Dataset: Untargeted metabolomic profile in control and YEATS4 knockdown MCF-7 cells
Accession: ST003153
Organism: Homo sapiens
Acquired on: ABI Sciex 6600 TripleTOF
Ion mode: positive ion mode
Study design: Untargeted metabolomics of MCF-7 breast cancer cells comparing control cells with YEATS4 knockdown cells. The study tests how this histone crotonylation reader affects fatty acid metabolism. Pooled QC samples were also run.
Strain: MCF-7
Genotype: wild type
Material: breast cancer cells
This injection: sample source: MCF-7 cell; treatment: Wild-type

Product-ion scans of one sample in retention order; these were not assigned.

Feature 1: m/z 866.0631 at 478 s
180.095[999]  183.078[378]  184.074[189]  201.088[378]  202.087[189]  229.257[189]  330.143[945]  331.147[378]  401.228[567]  429.220[756]  709.398[378]  747.746[378]  845.227[378]  845.472[378]

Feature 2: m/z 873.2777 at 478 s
184.075[333]  294.048[333]  301.171[333]  312.783[333]  669.188[999]  723.206[666]  744.219[666]  798.250[999]  818.424[666]  855.234[999]  863.796[666]  865.871[666]  866.081[999]  866.292[666]

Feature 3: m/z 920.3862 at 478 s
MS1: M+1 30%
175.871[86]  184.083[86]  204.082[86]  255.728[172]  276.044[172]  366.152[172]  393.176[257]  528.223[257]  791.210[172]  873.268[343]  873.488[257]  873.804[172]  903.337[172]  920.380[999]

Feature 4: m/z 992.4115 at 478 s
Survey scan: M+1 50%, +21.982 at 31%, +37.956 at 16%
184.085[19]  204.098[19]  268.729[37]  269.993[19]  282.930[19]  290.220[19]  366.155[37]  429.185[37]  528.210[56]  787.427[37]  920.235[37]  920.367[56]  920.516[37]  992.401[999]

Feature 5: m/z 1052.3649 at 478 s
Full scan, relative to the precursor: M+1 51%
107.025[60]  180.093[999]  184.083[119]  187.075[60]  250.260[60]  281.073[60]  310.962[60]  347.146[60]  376.274[60]  444.005[60]  592.349[60]  873.280[299]  992.414[389]  1052.358[512]

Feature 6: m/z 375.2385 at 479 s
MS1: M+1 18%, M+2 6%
58.067[50]  60.083[80]  82.069[30]  84.083[63]  100.077[466]  117.108[348]  127.094[61]  152.076[40]  169.105[252]  187.124[40]  228.180[197]  246.193[105]  316.165[40]  375.238[999]

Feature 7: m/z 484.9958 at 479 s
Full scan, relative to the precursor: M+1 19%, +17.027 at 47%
97.030[999]  100.080[193]  110.061[97]  117.108[145]  169.103[97]  227.077[145]  228.180[145]  246.195[97]  258.927[145]  289.026[97]  352.268[97]  356.079[97]  369.279[97]  375.244[489]

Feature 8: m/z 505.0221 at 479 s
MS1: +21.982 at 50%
45.071[200]  70.074[200]  73.897[200]  81.040[200]  85.069[200]  86.097[200]  94.030[200]  97.035[400]  136.064[200]  184.085[400]  247.107[999]  345.096[400]  428.024[400]  487.092[400]

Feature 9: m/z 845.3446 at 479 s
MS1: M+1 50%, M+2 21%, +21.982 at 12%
180.095[999]  821.172[43]

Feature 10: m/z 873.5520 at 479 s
94.916[333]  180.097[666]  184.072[333]  205.053[333]  261.732[333]  328.819[666]  366.144[333]  412.108[333]  417.076[333]  462.159[333]  492.248[333]  840.771[666]  845.215[999]  855.209[666]

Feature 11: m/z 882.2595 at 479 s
86.100[199]  144.115[100]  184.087[100]  196.983[100]  374.183[199]  613.171[199]  680.213[199]  738.200[199]  755.232[688]  838.295[199]  873.268[199]  873.480[999]  873.808[498]  874.140[199]

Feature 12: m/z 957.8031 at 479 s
185.168[333]  204.088[333]  229.894[333]  262.130[333]  333.740[333]  373.194[333]  530.020[999]  755.263[666]  841.411[666]  882.245[666]  882.358[999]  909.332[666]  913.473[999]  915.454[666]

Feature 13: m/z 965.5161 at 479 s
126.079[999]  204.094[500]  223.802[500]  293.028[500]  356.127[500]  466.359[500]  492.258[500]  634.750[500]  635.146[500]  658.121[500]  675.011[500]  687.283[500]  882.195[999]  914.408[999]

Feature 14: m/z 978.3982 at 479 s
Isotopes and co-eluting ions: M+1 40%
168.070[27]  184.087[27]  204.096[80]  366.155[80]  415.158[53]  451.189[80]  471.060[53]  528.219[163]  816.326[80]  965.531[53]  965.779[53]  966.015[80]  966.142[80]  978.403[999]

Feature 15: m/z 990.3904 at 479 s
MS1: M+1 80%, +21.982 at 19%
305.339[21]  320.309[21]  327.126[21]  372.795[21]  389.695[21]  504.184[21]  507.053[21]  528.210[42]  646.231[21]  884.438[42]  965.806[42]  978.408[105]  978.517[42]  990.392[999]

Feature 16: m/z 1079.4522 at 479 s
43.070[158]  104.106[158]  111.066[158]  204.156[158]  310.065[158]  314.065[158]  404.051[158]  471.478[158]  490.681[158]  498.297[158]  514.696[315]  990.379[999]  1051.073[315]  1079.442[943]

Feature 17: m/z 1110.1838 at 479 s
184.079[12]  812.432[12]  965.539[12]  988.646[12]  1013.054[12]  1064.080[12]  1079.289[12]  1079.479[12]  1079.802[12]  1106.000[12]  1106.739[12]  1106.865[12]  1107.216[12]  1110.197[999]

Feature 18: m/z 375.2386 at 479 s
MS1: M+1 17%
58.068[59]  60.084[43]  82.067[34]  84.083[71]  100.080[567]  110.064[27]  117.106[270]  127.092[41]  169.105[211]  187.114[45]  228.182[198]  246.189[98]  316.165[40]  375.241[999]

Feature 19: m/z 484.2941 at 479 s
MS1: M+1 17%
84.083[86]  97.031[52]  100.074[125]  117.114[34]  136.060[34]  169.107[52]  177.045[34]  187.120[52]  211.026[52]  228.178[86]  246.186[52]  351.253[52]  375.238[504]  484.295[999]

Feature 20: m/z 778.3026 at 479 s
70.069[87]  72.083[87]  73.937[87]  84.047[87]  86.099[87]  133.064[87]  136.067[999]  184.075[87]  232.105[87]  348.084[175]  410.054[367]  428.045[175]  508.035[131]  631.249[131]

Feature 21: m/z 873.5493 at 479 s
155.084[25]  174.925[25]  184.083[25]  232.148[25]  232.992[25]  249.789[25]  254.124[25]  741.465[50]  767.462[50]  781.346[50]  806.251[50]  855.238[75]  870.757[50]  873.555[999]

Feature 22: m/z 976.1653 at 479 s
64.897[69]  184.083[69]  204.094[69]  252.877[137]  274.889[69]  279.995[69]  360.273[69]  755.753[137]  873.546[442]  873.804[999]  874.136[137]  907.879[137]  974.420[137]  976.158[274]

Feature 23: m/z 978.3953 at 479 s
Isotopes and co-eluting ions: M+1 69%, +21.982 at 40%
195.191[43]  204.098[43]  260.134[43]  366.152[65]  451.198[65]  528.206[161]  816.322[188]  974.306[65]  976.167[86]  976.285[65]  976.408[108]  976.545[214]  976.667[65]  978.394[999]

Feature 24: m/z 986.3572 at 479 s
184.085[280]  199.094[140]  204.108[140]  214.754[140]  253.251[140]  267.268[140]  528.206[280]  974.161[280]  974.420[280]  976.158[280]  976.413[420]  976.527[280]  976.667[420]  978.390[999]

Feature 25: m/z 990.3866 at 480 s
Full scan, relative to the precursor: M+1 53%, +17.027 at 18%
163.864[44]  184.075[89]  224.122[44]  234.270[44]  250.223[44]  327.136[44]  396.230[44]  432.417[44]  450.237[44]  931.838[89]  976.299[89]  986.354[220]  986.495[89]  990.379[999]

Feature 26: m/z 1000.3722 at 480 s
91.128[84]  167.024[84]  238.753[84]  241.178[84]  243.732[84]  292.895[84]  316.118[84]  319.731[84]  341.954[84]  351.793[84]  976.654[169]  987.038[169]  990.374[421]  1000.382[999]

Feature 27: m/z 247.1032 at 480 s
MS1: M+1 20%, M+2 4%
119.039[32]  136.067[999]  148.070[43]

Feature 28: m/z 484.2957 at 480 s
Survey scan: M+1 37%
84.083[38]  97.031[38]  112.059[25]  129.071[13]  136.065[65]  148.065[25]  177.041[38]  231.053[51]  235.022[25]  240.182[25]  351.253[129]  355.088[51]  409.101[25]  484.298[999]

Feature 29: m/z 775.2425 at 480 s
70.069[400]  97.028[799]  166.083[200]  176.993[200]  184.083[200]  194.089[200]  227.071[599]  274.102[999]  348.089[400]  421.092[599]  484.134[799]  550.151[400]  691.094[400]  757.249[599]

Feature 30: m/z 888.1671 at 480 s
70.094[153]  89.078[153]  184.074[76]  189.941[76]  201.086[76]  308.106[522]  385.166[153]  387.188[153]  546.212[153]  583.082[229]  712.137[999]  775.065[229]  775.245[153]  888.170[382]

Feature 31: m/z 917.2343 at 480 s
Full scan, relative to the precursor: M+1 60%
184.079[280]  199.115[140]  228.010[140]  254.027[140]  511.427[280]  593.164[280]  726.187[280]  760.199[280]  855.250[699]  888.836[280]  889.179[420]  899.253[559]  900.206[280]  917.228[999]

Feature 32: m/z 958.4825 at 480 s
164.803[200]  167.155[200]  178.935[200]  184.028[200]  197.062[200]  223.141[200]  231.747[200]  237.865[200]  246.045[200]  651.152[400]  855.230[400]  913.392[400]  917.262[400]  958.478[999]

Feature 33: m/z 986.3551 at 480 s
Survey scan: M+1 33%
185.084[40]  204.247[40]  216.014[40]  271.137[40]  425.957[80]  431.941[40]  440.196[40]  906.127[80]  971.281[80]  972.302[80]  972.508[80]  972.683[80]  980.585[80]  986.345[999]

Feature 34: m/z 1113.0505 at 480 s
213.794[333]  224.880[333]  260.120[333]  270.157[333]  759.091[666]  921.071[666]  958.282[666]  966.146[666]  972.933[666]  982.046[666]  986.354[999]  986.517[666]  987.475[666]  1110.487[666]

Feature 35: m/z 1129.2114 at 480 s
66.074[39]  119.038[39]  184.089[39]  194.108[39]  777.638[77]  955.313[77]  1112.900[77]  1113.046[155]  1113.177[262]  1113.327[999]  1113.468[557]  1113.613[377]  1113.768[193]  1115.462[77]

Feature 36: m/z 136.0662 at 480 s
40.021[46]  55.031[46]  65.019[69]  67.030[69]  91.057[46]  92.025[142]  94.042[69]  109.015[69]  119.038[999]  136.069[357]

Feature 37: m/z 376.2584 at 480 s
58.066[137]  100.080[999]  101.082[310]  117.106[329]  118.109[183]  119.038[229]  169.099[334]  170.106[359]  188.115[229]  228.178[229]  229.187[269]  247.193[321]  258.123[183]  317.165[183]

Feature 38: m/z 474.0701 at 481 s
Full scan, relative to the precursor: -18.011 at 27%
62.981[128]  70.067[128]  71.011[128]  97.048[128]  100.077[128]  101.089[128]  110.142[128]  111.937[128]  121.871[128]  182.081[999]  184.081[255]  376.086[741]  376.241[926]  394.118[638]

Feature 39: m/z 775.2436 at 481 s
143.085[250]  168.183[250]  182.090[500]  194.904[250]  211.893[250]  226.079[250]  227.041[250]  274.098[500]  347.219[500]  484.141[749]  550.158[500]  721.204[500]  757.226[999]  775.237[999]

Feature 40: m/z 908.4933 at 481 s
155.075[10]  156.862[10]  167.797[10]  184.081[20]  209.997[10]  214.254[10]  250.134[10]  460.065[10]  774.897[20]  775.061[20]  775.265[20]  775.402[30]  889.510[20]  908.489[999]

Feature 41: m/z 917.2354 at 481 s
184.085[150]  211.088[75]  218.810[75]  226.127[75]  231.908[150]  266.008[75]  611.158[150]  726.195[150]  855.238[300]  899.223[150]  908.163[150]  908.510[999]  908.836[373]  909.171[150]

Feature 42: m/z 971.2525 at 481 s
675.708[305]  676.037[288]  708.729[544]  709.073[999]  738.078[215]  755.417[807]  755.761[703]  761.758[230]  785.106[678]  785.433[682]  785.771[264]  804.105[246]  828.125[350]  851.802[256]

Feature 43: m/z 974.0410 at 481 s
180.093[218]  709.065[215]  755.421[177]  755.753[177]  785.106[177]  785.433[190]  785.768[141]  971.295[177]  971.549[933]  971.663[599]  971.790[635]  971.921[341]  972.048[266]  974.038[999]

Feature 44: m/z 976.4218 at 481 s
180.097[54]  181.100[54]  184.075[54]  709.065[54]  755.761[54]  971.794[81]  971.925[81]  974.043[887]  974.157[999]  974.288[576]  974.420[426]  974.534[242]  974.907[81]  976.421[108]

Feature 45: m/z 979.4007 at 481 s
184.077[253]  204.094[253]  759.002[253]  974.021[253]  974.157[253]  974.288[505]  974.402[379]  976.184[253]  976.290[505]  976.408[999]  976.540[505]  976.667[379]  976.790[379]  979.401[629]

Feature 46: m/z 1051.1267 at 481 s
266.212[170]  599.891[170]  757.091[170]  759.053[170]  974.398[170]  976.413[170]  976.663[170]  976.773[170]  976.918[170]  979.045[170]  979.199[170]  979.344[170]  979.471[170]  1051.127[999]

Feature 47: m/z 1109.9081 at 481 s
232.801[17]  251.761[17]  301.962[17]  976.294[33]  976.413[33]  976.659[33]  976.900[33]  1050.822[33]  1051.132[50]  1051.925[33]  1106.454[33]  1106.758[50]  1106.898[33]  1109.906[999]

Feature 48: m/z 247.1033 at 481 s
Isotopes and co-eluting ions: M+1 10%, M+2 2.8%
84.048[30]  119.038[38]  136.065[999]  148.066[56]

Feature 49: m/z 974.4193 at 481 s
180.093[932]  972.175[30]  974.415[999]

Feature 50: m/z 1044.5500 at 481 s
97.075[34]  111.122[34]  180.095[98]  184.087[52]  290.016[34]  335.908[34]  419.726[34]  974.170[87]  974.297[369]  974.420[701]  974.543[909]  974.666[426]  974.802[87]  1044.558[999]

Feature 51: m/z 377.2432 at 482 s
56.075[500]  70.068[500]  87.102[500]  100.085[999]  101.087[500]  113.125[500]  117.991[500]  146.974[500]  154.107[500]  171.108[500]  206.113[500]  212.851[500]  224.969[500]  228.148[500]

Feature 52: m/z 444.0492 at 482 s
97.028[87]  152.060[999]  346.062[44]  426.009[65]

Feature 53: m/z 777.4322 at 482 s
44.051[291]  72.083[999]  84.048[219]  101.073[291]  102.058[291]  133.062[291]  152.057[291]  200.118[219]  244.103[219]  271.148[219]  316.135[219]  542.641[291]  620.358[291]  652.358[291]

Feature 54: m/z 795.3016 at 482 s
70.067[75]  86.096[75]  169.103[75]  184.075[149]  259.103[75]  382.144[75]  406.153[112]  407.255[112]  409.752[75]  601.372[186]  646.238[112]  759.296[112]  777.293[568]  795.310[999]

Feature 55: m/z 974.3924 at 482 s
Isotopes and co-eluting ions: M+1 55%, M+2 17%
180.095[999]

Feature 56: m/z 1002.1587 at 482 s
180.095[539]  404.670[65]  462.286[65]  545.762[65]  546.265[65]  900.939[130]  954.262[97]  954.605[162]  974.179[130]  974.424[664]  974.538[999]  974.666[484]  974.780[97]  988.275[162]

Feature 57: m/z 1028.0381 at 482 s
72.083[666]  346.141[666]  575.343[666]  917.181[666]  940.312[666]  974.297[666]  974.424[666]  974.552[666]  974.793[999]  1002.361[666]  1002.583[999]  1008.385[666]  1009.863[666]  1010.488[666]

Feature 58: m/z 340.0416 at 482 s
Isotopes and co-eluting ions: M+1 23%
60.084[76]  86.098[613]  104.117[51]  109.035[51]  184.081[76]  218.935[127]  236.939[173]  244.942[51]  262.961[999]  280.969[101]  322.030[251]

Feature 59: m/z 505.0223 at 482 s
86.099[234]  98.037[117]  123.108[117]  130.055[117]  136.065[351]  184.079[234]  191.074[234]  229.085[234]  230.084[234]  247.100[999]  259.108[234]  262.964[351]  428.019[351]  487.095[234]

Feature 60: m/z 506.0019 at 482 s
52.001[104]  71.073[104]  97.033[209]  136.067[999]  164.017[104]  167.868[104]  177.040[104]  184.079[209]  203.094[104]  280.901[209]  346.070[209]  408.030[209]  426.044[209]  487.098[209]
